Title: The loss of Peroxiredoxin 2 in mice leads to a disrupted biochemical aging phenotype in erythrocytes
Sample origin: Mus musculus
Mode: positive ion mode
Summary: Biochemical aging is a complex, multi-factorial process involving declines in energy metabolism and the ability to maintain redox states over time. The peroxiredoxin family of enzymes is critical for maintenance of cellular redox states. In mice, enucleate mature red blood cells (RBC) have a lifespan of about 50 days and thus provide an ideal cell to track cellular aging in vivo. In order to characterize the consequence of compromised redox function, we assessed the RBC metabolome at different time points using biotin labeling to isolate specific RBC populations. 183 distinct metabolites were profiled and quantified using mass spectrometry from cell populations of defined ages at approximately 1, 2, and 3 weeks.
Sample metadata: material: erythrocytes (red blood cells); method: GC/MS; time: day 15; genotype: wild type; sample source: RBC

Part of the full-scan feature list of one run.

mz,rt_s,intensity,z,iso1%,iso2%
73.0,574,4.0e6,1,11,15
147.1,574,2.0e6,1,14,9
228.2,574,5.8e5,-,-,-
128.1,574,5.8e5,1,16,12
156.2,574,4.7e5,1,15,8
216.3,574,3.6e5,-,-,-
155.1,574,3.4e5,-,-,-
72.0,575,3.5e5,-,-,-
146.8,578,3.0e5,-,-,-
73.0,583,1.1e7,-,-,-
117.0,583,7.7e6,1,11,4
271.3,583,7.6e6,1,19,5
75.0,583,7.1e6,1,7,4
129.1,583,2.9e6,-,-,-
132.1,583,2.1e6,-,-,-
145.1,583,1.8e6,1,14,-
55.1,583,1.7e6,-,-,-
131.1,583,1.4e6,-,-,-
128.4,583,8.3e5,-,-,-
69.1,583,7.6e5,-,-,-
57.1,583,6.2e5,-,-,-
270.3,583,5.8e5,-,-,-
130.2,583,5.8e5,-,-,-
133.1,583,4.8e5,1,16,7
61.1,583,3.8e5,-,-,-
201.2,583,3.5e5,1,14,8
115.5,583,3.4e5,-,-,-
95.2,583,3.3e5,-,-,-
59.1,583,3.2e5,-,-,-
67.1,583,3.0e5,-,-,-
227.2,583,2.8e5,1,27,17
74.1,584,1.4e6,-,-,-
116.2,584,1.2e6,-,-,-
72.0,584,9.7e5,-,-,-
71.1,584,3.7e5,-,-,-
56.1,584,3.0e5,-,-,-
97.2,584,3.0e5,-,-,-
299.1,585,5.9e5,1,25,20
357.2,585,4.8e5,1,18,13
331.1,590,3.2e5,1,24,26
